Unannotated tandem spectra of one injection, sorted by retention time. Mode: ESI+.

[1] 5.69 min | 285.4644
m/z 239.078: 6, 225.927: 6, 225.107: 23, 222.150: 5, 221.115: 24, 208.039: 10, 207.070: 48, 193.086: 4, 190.096: 6, 189.106: 12, 185.997: 18, 185.006: 100, 179.109: 6, 170.021: 6, 169.021: 55, 163.124: 6, 160.967: 7, 157.107: 11, 155.039: 16, 154.042: 42, 153.030: 13, 146.994: 6, 142.987: 8, 141.101: 29, 129.102: 37, 125.077: 61, 123.124: 4, 109.092: 6

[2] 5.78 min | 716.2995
m/z 697.993: 2, 697.248: 3, 684.158: 4, 680.964: 2, 588.962: 2, 588.046: 6, 587.148: 3, 556.915: 4, 537.026: 2, 536.621: 6, 484.001: 4, 483.034: 4, 482.003: 16, 467.993: 4, 459.924: 3, 413.026: 2, 396.929: 3, 386.080: 4, 385.093: 6, 384.162: 35, 383.135: 43, 382.124: 31, 368.093: 2, 357.207: 2, 356.134: 34, 355.136: 75, 354.165: 100, 336.159: 3

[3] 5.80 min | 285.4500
m/z 267.103: 14, 266.099: 11, 249.016: 8, 225.079: 41, 222.104: 5, 221.120: 17, 207.056: 44, 197.108: 5, 193.100: 6, 191.164: 6, 189.098: 21, 186.047: 14, 185.023: 100, 179.143: 13, 170.091: 5, 169.031: 52, 157.035: 12, 155.045: 18, 153.990: 15, 153.026: 9, 152.067: 5, 151.085: 6, 143.104: 9, 141.137: 17, 135.053: 5, 129.041: 31, 125.050: 60, 109.076: 12

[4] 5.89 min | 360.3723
m/z 343.022: 18, 342.085: 97, 341.420: 21, 325.096: 5, 324.065: 28, 323.651: 3, 323.207: 2, 314.111: 3, 297.144: 2, 296.114: 7, 278.114: 4, 259.099: 5, 250.127: 2, 243.986: 5, 243.036: 12, 242.038: 100, 226.063: 10, 225.036: 2, 224.046: 12, 223.251: 2, 211.933: 2, 197.993: 2, 197.020: 3, 196.049: 26, 180.063: 4, 168.062: 2, 167.040: 9, 166.035: 2

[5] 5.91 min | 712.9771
m/z 696.194: 2, 695.124: 3, 681.068: 3, 679.211: 1, 595.945: 1, 574.683: 1, 554.445: 1, 549.057: 3, 532.569: 2, 531.816: 2, 400.058: 1, 398.080: 3, 397.145: 4, 396.141: 19, 383.133: 7, 382.099: 87, 381.107: 14, 380.118: 8, 364.139: 2, 355.246: 1, 355.060: 5, 354.107: 100, 353.168: 2, 352.102: 5, 350.181: 1, 338.137: 5, 336.139: 5, 304.991: 1

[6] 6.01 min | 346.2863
m/z 330.092: 1, 329.060: 2, 328.716: 2, 328.114: 27, 327.233: 2, 314.105: 8, 312.079: 1, 311.066: 2, 310.224: 2, 309.834: 1, 297.173: 19, 296.117: 100, 278.112: 4, 263.217: 2, 257.711: 2, 237.081: 1, 228.027: 4, 227.173: 3, 211.949: 1, 211.125: 2, 210.046: 6, 197.131: 1, 196.019: 3, 181.014: 1, 180.093: 8, 168.038: 1

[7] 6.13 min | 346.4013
m/z 341.244: 1, 329.104: 13, 328.112: 86, 316.921: 1, 316.061: 1, 315.124: 17, 314.747: 4, 314.153: 100, 310.123: 1, 297.123: 6, 296.149: 42, 281.152: 2, 280.154: 6, 278.149: 1, 234.177: 1, 233.131: 9, 229.107: 2, 228.089: 20, 212.121: 1, 210.084: 3, 198.117: 2, 197.099: 3, 196.081: 10, 180.082: 1, 168.117: 2, 166.088: 4

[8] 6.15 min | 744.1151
m/z 713.129: 34, 712.132: 100, 697.072: 21, 696.081: 12, 695.047: 15, 680.120: 11, 616.007: 13, 553.026: 10, 534.109: 10, 533.049: 43, 523.046: 19, 488.929: 11, 487.973: 40, 466.010: 10, 456.943: 23, 455.999: 15, 425.902: 10, 424.965: 51, 400.129: 17, 398.094: 10, 397.122: 12, 396.131: 47, 394.981: 32, 392.968: 11, 368.123: 32, 363.952: 10, 346.988: 11, 308.067: 12

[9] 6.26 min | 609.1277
m/z 592.192: 23, 591.156: 100, 590.137: 23, 589.230: 15, 580.101: 9, 579.063: 31, 578.128: 13, 577.145: 29, 576.124: 10, 575.195: 15, 574.095: 9, 573.105: 22, 563.085: 12, 562.121: 23, 560.174: 7, 559.185: 8, 544.151: 8, 526.200: 8, 519.061: 9, 509.141: 9, 491.117: 18, 490.934: 9, 473.078: 11, 451.030: 8, 450.037: 13, 316.058: 18, 306.073: 21, 296.159: 29

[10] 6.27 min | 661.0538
m/z 644.130: 6, 643.080: 30, 642.102: 24, 641.663: 8, 641.133: 66, 640.006: 4, 639.288: 4, 626.194: 6, 625.083: 20, 624.107: 9, 623.076: 9, 615.056: 3, 612.154: 6, 607.201: 7, 565.208: 7, 523.057: 5, 406.986: 4, 368.100: 24, 344.078: 4, 343.137: 15, 332.176: 4, 331.082: 6, 326.125: 17, 325.143: 100, 316.110: 11, 314.173: 5, 296.164: 4, 225.162: 3

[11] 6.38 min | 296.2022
m/z 278.105: 31, 266.117: 3, 265.037: 8, 254.096: 14, 252.109: 4, 247.056: 8, 239.982: 4, 236.114: 4, 226.102: 4, 222.099: 4, 213.919: 3, 211.925: 4, 210.087: 5, 205.135: 4, 204.033: 3, 203.126: 4, 198.039: 9, 196.024: 7, 185.066: 11, 184.052: 100, 170.023: 5, 166.017: 3, 165.039: 3, 161.065: 5, 151.096: 4, 137.090: 4, 113.079: 3, 111.039: 6

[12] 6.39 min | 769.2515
m/z 752.219: 2, 750.943: 2, 750.196: 6, 749.367: 4, 744.647: 2, 740.493: 2, 736.195: 2, 735.428: 2, 709.907: 2, 709.086: 4, 708.610: 2, 706.168: 2, 701.243: 2, 641.013: 2, 637.053: 2, 626.399: 2, 595.179: 2, 475.195: 2, 457.138: 7, 455.158: 2, 454.093: 3, 426.147: 2, 397.088: 11, 396.115: 100, 395.103: 11, 394.118: 41, 337.055: 13, 336.093: 98

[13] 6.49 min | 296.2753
m/z 279.115: 15, 278.099: 100, 260.124: 1, 254.143: 1, 248.089: 1, 247.087: 4, 246.081: 7, 236.073: 2, 229.081: 2, 228.110: 2, 223.066: 1, 218.022: 1, 205.096: 2, 204.111: 2, 203.151: 1, 184.052: 11, 177.107: 1, 176.094: 1, 170.055: 2, 168.049: 4, 154.058: 1

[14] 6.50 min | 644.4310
m/z 627.148: 31, 626.005: 19, 625.130: 22, 609.094: 29, 608.131: 14, 598.087: 16, 597.119: 10, 591.120: 10, 581.078: 17, 519.001: 24, 518.747: 14, 517.932: 54, 509.200: 11, 501.036: 11, 487.025: 18, 469.131: 11, 394.014: 12, 392.889: 34, 391.938: 100, 364.956: 20, 362.911: 18, 361.949: 17, 349.950: 10, 348.998: 32, 334.977: 19, 332.085: 12, 325.082: 15, 296.209: 15

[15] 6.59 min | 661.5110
m/z 644.095: 13, 643.573: 6, 643.103: 77, 642.555: 7, 642.117: 2, 625.999: 14, 625.133: 49, 624.255: 4, 623.948: 4, 614.150: 2, 608.177: 2, 607.177: 5, 606.932: 6, 577.062: 2, 576.153: 3, 565.153: 3, 506.962: 1, 506.248: 2, 407.043: 1, 344.222: 2, 343.158: 6, 326.193: 13, 325.159: 100, 314.147: 3, 296.191: 2, 294.168: 2, 293.137: 3, 225.067: 2

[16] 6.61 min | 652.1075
m/z 620.097: 6, 526.024: 16, 524.974: 55, 523.959: 10, 516.120: 6, 493.988: 8, 492.976: 9, 396.903: 34, 395.944: 73, 392.962: 9, 384.095: 12, 383.118: 22, 368.808: 11, 367.865: 21, 366.885: 12, 365.970: 18, 364.944: 8, 354.108: 16, 353.024: 31, 352.112: 35, 334.943: 23, 323.883: 11, 323.133: 11, 322.139: 100, 320.111: 7, 307.028: 7, 296.946: 12, 261.925: 7

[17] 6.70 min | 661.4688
m/z 644.131: 19, 643.672: 7, 643.144: 88, 642.674: 15, 642.247: 4, 642.024: 3, 641.677: 3, 629.055: 4, 627.035: 4, 626.100: 16, 625.802: 7, 625.525: 3, 625.116: 52, 624.260: 3, 615.114: 4, 614.184: 8, 613.904: 3, 607.127: 9, 566.189: 3, 543.161: 3, 507.141: 3, 407.082: 3, 394.105: 4, 346.089: 5, 343.187: 7, 326.127: 14, 325.141: 100, 288.182: 3

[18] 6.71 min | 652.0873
m/z 635.153: 42, 634.129: 14, 633.120: 34, 632.112: 21, 621.163: 33, 620.164: 19, 619.258: 17, 618.158: 14, 589.112: 22, 526.040: 15, 524.920: 58, 491.997: 13, 396.974: 23, 395.966: 18, 384.051: 20, 383.122: 25, 367.860: 24, 366.017: 14, 354.042: 30, 353.080: 33, 352.107: 22, 351.167: 67, 350.148: 100, 336.048: 15, 324.003: 35, 323.111: 16, 322.134: 60, 320.120: 14

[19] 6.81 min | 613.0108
m/z 596.117: 13, 595.152: 35, 594.090: 39, 593.172: 100, 577.207: 8, 575.104: 14, 565.136: 8, 564.162: 10, 563.122: 9, 548.098: 8, 512.102: 21, 511.158: 63, 496.161: 15, 495.160: 22, 494.184: 26, 493.126: 60, 479.997: 14, 479.165: 34, 475.149: 23, 446.193: 11, 438.120: 8, 437.159: 28, 349.130: 9, 346.078: 11, 328.147: 13, 325.133: 9, 298.126: 11, 280.104: 10

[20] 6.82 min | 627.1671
m/z 610.062: 20, 609.106: 100, 608.681: 17, 608.191: 12, 607.995: 16, 607.150: 49, 593.189: 12, 592.113: 17, 591.149: 39, 590.161: 16, 589.128: 13, 581.170: 14, 580.955: 12, 580.157: 40, 578.167: 12, 575.011: 16, 564.170: 13, 563.103: 31, 510.151: 17, 509.188: 34, 492.131: 11, 491.142: 19, 445.142: 16, 314.152: 78, 313.145: 13, 312.111: 30, 310.131: 21, 296.156: 19

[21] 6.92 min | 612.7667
m/z 596.195: 26, 595.726: 10, 595.179: 100, 594.082: 4, 593.190: 16, 578.196: 37, 577.220: 63, 575.140: 4, 560.255: 5, 559.156: 11, 549.213: 5, 535.207: 6, 534.174: 17, 513.236: 11, 495.157: 20, 477.118: 5, 465.660: 54, 459.192: 6, 329.179: 5, 328.192: 31, 325.090: 8, 307.123: 4, 298.134: 5, 294.108: 5, 293.096: 6, 292.125: 8, 280.124: 13, 193.028: 7

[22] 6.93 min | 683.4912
m/z 666.472: 1, 666.116: 2, 665.196: 3, 664.122: 1, 663.249: 1, 653.170: 8, 652.344: 2, 651.123: 2, 649.095: 2, 648.124: 100, 647.192: 3, 646.860: 1, 646.164: 11, 618.210: 1, 614.491: 1, 605.182: 1, 386.111: 4, 384.099: 6, 355.102: 2, 354.097: 12, 352.119: 2, 335.041: 2, 324.053: 2, 323.097: 7, 322.087: 51, 320.072: 3, 293.064: 5, 292.076: 31

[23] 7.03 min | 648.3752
m/z 617.142: 3, 521.005: 5, 519.978: 9, 519.527: 3, 460.887: 2, 415.053: 4, 401.016: 2, 393.948: 9, 392.949: 30, 391.931: 100, 365.882: 3, 364.965: 17, 362.929: 8, 361.902: 9, 360.909: 3, 350.008: 2, 348.048: 2, 335.934: 3, 334.971: 21, 333.981: 5, 320.933: 4, 319.879: 3, 312.005: 4, 310.882: 7, 307.937: 5, 304.931: 3, 280.233: 3, 211.906: 3

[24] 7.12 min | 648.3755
m/z 521.061: 5, 519.918: 6, 519.316: 3, 489.145: 4, 471.015: 3, 441.096: 3, 393.960: 5, 392.936: 32, 391.969: 100, 390.927: 6, 389.895: 2, 389.035: 2, 387.906: 2, 371.991: 2, 365.970: 4, 364.970: 15, 362.928: 6, 361.948: 10, 361.070: 3, 351.961: 2, 335.993: 3, 334.954: 22, 333.896: 6, 333.009: 4, 332.012: 2, 321.930: 5, 311.931: 3, 310.958: 5

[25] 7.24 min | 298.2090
m/z 281.073: 11, 280.069: 100, 182.073: 3, 181.065: 7, 180.075: 52, 153.082: 4, 148.079: 1

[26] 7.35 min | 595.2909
m/z 578.233: 43, 577.168: 100, 576.204: 36, 575.896: 11, 575.204: 18, 564.188: 17, 563.183: 19, 560.240: 18, 559.210: 62, 558.149: 10, 557.230: 11, 549.255: 20, 546.211: 13, 545.176: 24, 542.205: 17, 541.242: 37, 528.177: 14, 496.191: 20, 495.117: 20, 479.156: 21, 477.124: 25, 461.228: 12, 459.088: 18, 445.184: 10, 387.127: 11, 312.091: 12, 282.175: 11, 280.058: 10

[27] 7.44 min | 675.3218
m/z 658.134: 4, 657.921: 3, 657.120: 35, 656.287: 6, 655.933: 5, 655.112: 4, 654.757: 3, 644.109: 14, 643.767: 7, 643.133: 74, 642.517: 9, 638.211: 3, 637.192: 2, 629.172: 4, 626.164: 22, 625.714: 10, 625.121: 71, 624.762: 20, 608.138: 5, 607.174: 9, 579.230: 5, 576.112: 2, 507.144: 3, 361.152: 4, 343.161: 7, 326.169: 16, 325.156: 100, 323.090: 2

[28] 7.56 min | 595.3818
m/z 578.179: 33, 577.195: 100, 576.517: 3, 575.196: 3, 563.129: 5, 560.241: 4, 559.192: 12, 547.223: 4, 546.245: 7, 545.205: 16, 541.253: 4, 527.206: 3, 516.189: 3, 486.270: 5, 478.140: 5, 477.148: 21, 461.188: 4, 460.157: 6, 459.197: 13, 449.146: 3, 445.165: 7, 430.178: 3, 359.113: 4, 329.186: 5, 328.135: 30, 310.131: 13, 280.106: 7, 250.166: 3

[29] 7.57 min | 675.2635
m/z 658.130: 9, 657.153: 36, 656.725: 12, 656.213: 20, 655.195: 12, 643.139: 38, 642.519: 11, 642.109: 6, 641.925: 8, 641.126: 11, 639.084: 9, 638.689: 7, 626.135: 13, 625.121: 38, 624.762: 16, 624.192: 7, 607.132: 6, 580.211: 5, 541.101: 9, 527.592: 5, 377.141: 10, 344.099: 6, 343.097: 14, 326.130: 15, 325.145: 100, 298.081: 6, 296.107: 8, 283.117: 6

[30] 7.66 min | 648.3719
m/z 629.181: 5, 617.136: 4, 616.081: 3, 612.185: 3, 585.078: 4, 520.985: 5, 519.974: 11, 519.116: 6, 490.001: 4, 488.979: 8, 441.058: 6, 392.950: 23, 391.945: 90, 390.963: 4, 389.904: 3, 364.960: 12, 362.926: 7, 361.978: 11, 361.033: 4, 352.111: 7, 351.132: 29, 350.140: 100, 334.950: 17, 333.900: 5, 331.927: 4, 320.103: 3, 317.077: 4, 311.990: 3

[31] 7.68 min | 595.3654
m/z 579.166: 4, 578.207: 35, 577.198: 100, 576.227: 9, 563.211: 10, 559.206: 14, 546.197: 11, 545.187: 24, 515.176: 5, 496.153: 9, 495.116: 41, 480.175: 5, 479.175: 23, 478.195: 7, 477.177: 28, 464.131: 4, 463.158: 8, 461.207: 4, 460.225: 4, 459.137: 7, 449.338: 4, 446.201: 8, 445.143: 11, 395.207: 4, 387.134: 4, 328.169: 20, 310.100: 10, 250.064: 5

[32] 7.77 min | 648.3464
m/z 631.256: 3, 630.143: 5, 629.151: 7, 628.231: 4, 618.174: 5, 617.198: 16, 599.152: 6, 520.095: 6, 519.098: 15, 517.087: 3, 502.085: 3, 490.081: 5, 489.134: 26, 471.033: 4, 392.925: 12, 391.948: 41, 365.014: 5, 362.955: 3, 361.953: 6, 361.002: 3, 351.180: 4, 350.129: 24, 335.012: 10, 334.003: 5, 328.146: 5, 320.100: 5, 291.118: 15, 290.119: 100

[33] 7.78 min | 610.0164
m/z 593.176: 14, 592.101: 11, 591.231: 19, 579.170: 26, 578.236: 31, 577.220: 100, 559.167: 12, 509.185: 15, 495.166: 7, 494.203: 19, 493.186: 78, 492.255: 11, 491.177: 37, 478.219: 12, 477.227: 32, 476.252: 7, 475.242: 27, 461.185: 16, 460.186: 12, 459.179: 13, 447.166: 26, 446.172: 83, 445.101: 12, 443.203: 7, 430.183: 7, 429.188: 11, 415.219: 15, 296.109: 7

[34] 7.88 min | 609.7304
m/z 593.146: 39, 592.129: 44, 591.174: 100, 590.180: 25, 578.207: 26, 577.217: 40, 576.190: 10, 575.184: 17, 574.165: 9, 573.230: 22, 564.091: 11, 563.175: 14, 562.167: 28, 560.151: 15, 550.201: 31, 546.120: 25, 494.145: 15, 493.163: 47, 492.142: 14, 491.122: 45, 477.185: 10, 475.174: 15, 473.193: 14, 459.105: 10, 446.181: 42, 444.203: 9, 415.202: 11, 328.126: 9

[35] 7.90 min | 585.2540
m/z 568.138: 2, 567.147: 15, 550.225: 4, 549.141: 15, 536.227: 2, 531.168: 2, 518.160: 2, 468.140: 3, 467.156: 4, 453.265: 2, 452.128: 19, 451.118: 100, 450.305: 4, 421.213: 2, 420.103: 3, 411.146: 2, 407.146: 2, 393.194: 4, 390.108: 2, 361.117: 2, 358.207: 2, 336.114: 2, 333.193: 1, 325.160: 7, 319.108: 2, 294.174: 2, 293.080: 5, 265.987: 4

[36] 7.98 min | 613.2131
m/z 596.175: 4, 595.191: 15, 594.697: 2, 594.497: 3, 594.191: 1, 578.160: 12, 577.198: 41, 559.182: 2, 546.130: 1, 495.173: 1, 479.158: 2, 404.052: 2, 403.128: 4, 329.092: 15, 328.135: 100, 311.121: 1, 310.168: 1, 250.096: 2

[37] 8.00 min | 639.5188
m/z 623.129: 3, 622.135: 25, 621.702: 5, 621.170: 100, 620.263: 4, 619.784: 2, 608.183: 1, 607.314: 1, 607.141: 3, 605.174: 1, 604.187: 11, 603.191: 24, 592.182: 1, 591.231: 2, 590.082: 1, 589.137: 2, 585.122: 1, 574.121: 1, 573.182: 2, 522.159: 9, 521.188: 22, 520.730: 2, 505.126: 5, 504.223: 3, 503.134: 4, 490.166: 2, 339.185: 1, 338.169: 1

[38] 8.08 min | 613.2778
m/z 596.202: 5, 595.157: 23, 594.105: 11, 593.216: 12, 581.038: 6, 580.073: 6, 579.171: 6, 578.188: 13, 577.151: 37, 575.187: 3, 564.086: 4, 563.172: 4, 559.198: 3, 549.206: 5, 497.140: 3, 495.159: 5, 493.074: 3, 477.076: 5, 446.178: 3, 403.273: 4, 329.137: 13, 328.171: 100, 326.232: 3, 325.163: 8, 314.071: 3, 296.037: 3, 284.148: 3, 280.067: 3

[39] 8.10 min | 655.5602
m/z 638.128: 10, 637.151: 35, 625.123: 4, 624.171: 12, 623.150: 33, 608.089: 2, 607.128: 10, 606.146: 19, 605.145: 39, 557.075: 2, 556.626: 2, 556.132: 15, 555.826: 2, 555.136: 51, 538.177: 9, 537.132: 29, 527.155: 3, 526.165: 30, 525.145: 100, 509.116: 2, 508.161: 13, 507.177: 48, 505.112: 5, 493.175: 6, 487.170: 2, 478.140: 4, 408.148: 2, 291.024: 6

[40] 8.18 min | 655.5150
m/z 638.170: 15, 637.137: 52, 636.769: 9, 626.232: 4, 625.133: 4, 624.141: 12, 623.172: 37, 607.917: 3, 607.107: 27, 606.137: 17, 605.089: 42, 587.199: 5, 556.117: 12, 555.116: 57, 539.169: 4, 538.133: 4, 537.188: 27, 527.136: 10, 526.120: 25, 525.167: 100, 509.096: 4, 508.123: 21, 507.145: 76, 505.094: 8, 493.125: 7, 487.091: 5, 292.071: 6, 291.056: 11

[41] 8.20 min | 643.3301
m/z 626.253: 2, 626.013: 4, 625.203: 15, 624.765: 4, 612.073: 5, 611.601: 2, 611.128: 7, 610.906: 2, 610.721: 6, 610.139: 3, 608.277: 2, 607.190: 5, 606.527: 6, 593.107: 6, 525.892: 2, 525.154: 16, 508.113: 6, 507.077: 6, 493.159: 2, 346.041: 2, 329.128: 20, 328.126: 100, 325.176: 2, 310.115: 3, 299.084: 2, 298.146: 19, 297.071: 2, 280.120: 6

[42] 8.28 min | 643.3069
m/z 626.155: 17, 625.155: 44, 624.718: 7, 624.261: 12, 623.964: 12, 623.253: 23, 622.804: 9, 611.185: 18, 609.180: 14, 608.206: 7, 607.170: 14, 606.156: 14, 594.059: 7, 593.022: 13, 543.090: 26, 526.117: 9, 525.821: 8, 525.157: 23, 523.156: 11, 507.093: 11, 506.177: 6, 329.120: 16, 328.162: 100, 326.164: 12, 325.142: 14, 298.093: 17, 296.125: 9, 280.123: 6

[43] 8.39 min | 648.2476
m/z 630.540: 3, 629.155: 11, 628.665: 4, 617.115: 6, 600.007: 5, 520.942: 4, 519.842: 5, 489.044: 6, 487.173: 5, 461.041: 4, 441.080: 8, 393.994: 5, 392.945: 16, 391.938: 100, 389.980: 4, 368.060: 6, 365.057: 4, 364.899: 8, 362.916: 7, 361.877: 10, 351.930: 4, 350.216: 3, 336.139: 4, 334.959: 15, 333.957: 6, 320.077: 4, 307.922: 3, 293.945: 3

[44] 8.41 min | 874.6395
m/z 857.348: 17, 856.353: 78, 855.853: 4, 844.371: 5, 843.332: 17, 842.350: 13, 838.338: 23, 824.328: 6, 820.311: 7, 794.388: 4, 781.291: 5, 780.293: 4, 774.278: 12, 757.295: 6, 756.311: 16, 746.273: 4, 740.295: 6, 738.297: 8, 724.287: 4, 628.096: 7, 619.264: 4, 577.225: 5, 576.204: 4, 550.225: 18, 549.230: 100, 531.165: 6, 511.277: 4, 456.241: 4

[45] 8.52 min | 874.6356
m/z 857.288: 6, 856.293: 76, 855.892: 10, 855.432: 7, 854.384: 7, 843.372: 23, 842.403: 27, 839.339: 9, 838.366: 33, 825.377: 10, 820.310: 6, 774.326: 13, 756.278: 20, 740.343: 16, 738.207: 12, 730.303: 8, 708.347: 6, 629.174: 7, 628.201: 11, 609.311: 8, 581.159: 12, 575.222: 12, 550.184: 14, 549.253: 100, 546.237: 26, 545.261: 19, 452.155: 10, 442.210: 15

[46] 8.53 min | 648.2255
m/z 631.222: 15, 630.245: 22, 629.136: 24, 628.266: 15, 627.901: 11, 617.069: 9, 616.201: 23, 615.184: 42, 579.099: 9, 528.035: 12, 526.997: 12, 521.023: 17, 519.980: 9, 490.153: 10, 489.119: 12, 392.929: 25, 391.931: 100, 364.961: 13, 361.988: 14, 351.197: 9, 350.117: 61, 336.120: 12, 335.264: 22, 335.026: 26, 326.180: 64, 325.183: 49, 320.066: 8, 250.049: 11

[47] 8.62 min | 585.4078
m/z 569.170: 6, 568.176: 30, 567.188: 100, 566.153: 6, 550.229: 9, 549.225: 40, 536.166: 7, 518.163: 6, 505.264: 6, 468.143: 16, 467.124: 53, 458.997: 7, 458.028: 28, 456.992: 79, 454.056: 6, 450.119: 10, 449.169: 27, 428.041: 7, 427.028: 5, 425.991: 7, 418.153: 11, 402.119: 10, 393.206: 6, 387.093: 7, 374.171: 5, 320.157: 8, 292.090: 5, 264.090: 6

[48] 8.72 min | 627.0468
m/z 595.892: 2, 595.116: 9, 594.816: 23, 594.192: 11, 593.827: 7, 593.430: 2, 593.186: 4, 592.249: 1, 591.206: 2, 577.074: 3, 576.769: 1, 576.551: 2, 576.326: 2, 576.107: 3, 575.134: 4, 477.016: 3, 329.119: 18, 328.142: 100, 311.199: 1, 310.149: 4, 266.104: 5, 228.054: 1

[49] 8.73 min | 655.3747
m/z 646.681: 8, 646.184: 8, 645.169: 8, 639.126: 7, 638.026: 15, 637.140: 59, 636.680: 7, 636.198: 10, 625.152: 8, 624.047: 9, 623.139: 53, 622.205: 7, 621.181: 11, 619.058: 7, 608.151: 11, 607.165: 9, 605.130: 28, 603.154: 7, 575.262: 10, 556.096: 15, 555.100: 75, 538.119: 8, 537.124: 31, 526.088: 17, 525.145: 100, 509.097: 7, 508.130: 20, 507.144: 81

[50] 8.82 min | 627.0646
m/z 611.149: 3, 610.135: 6, 609.210: 3, 608.117: 5, 607.695: 2, 607.149: 6, 606.519: 4, 595.140: 17, 594.616: 13, 594.249: 12, 593.193: 11, 592.186: 5, 591.289: 2, 577.228: 2, 576.966: 5, 576.405: 3, 575.167: 4, 507.103: 3, 478.050: 2, 476.936: 2, 476.370: 2, 457.039: 2, 329.131: 17, 328.123: 100, 310.053: 4, 298.012: 2, 266.188: 4, 228.103: 2

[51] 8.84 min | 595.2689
m/z 586.095: 9, 578.196: 32, 577.655: 8, 577.203: 100, 576.161: 25, 575.145: 9, 568.218: 12, 567.185: 9, 566.192: 7, 563.197: 10, 561.249: 14, 560.258: 13, 559.215: 19, 546.311: 10, 545.163: 25, 517.209: 7, 500.654: 7, 477.137: 26, 462.140: 13, 461.143: 11, 460.179: 9, 459.181: 11, 445.196: 12, 430.131: 10, 329.243: 8, 328.137: 69, 326.108: 7, 268.119: 7

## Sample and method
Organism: Fungi
Mass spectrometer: amaZon X
Preparation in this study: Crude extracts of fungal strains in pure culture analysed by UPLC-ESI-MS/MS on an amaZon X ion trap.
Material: crude extract of pure fungal culture
Method: UPLC-ESI-MS/MS, amaZon X
Setting: root endosphere isolate
Project: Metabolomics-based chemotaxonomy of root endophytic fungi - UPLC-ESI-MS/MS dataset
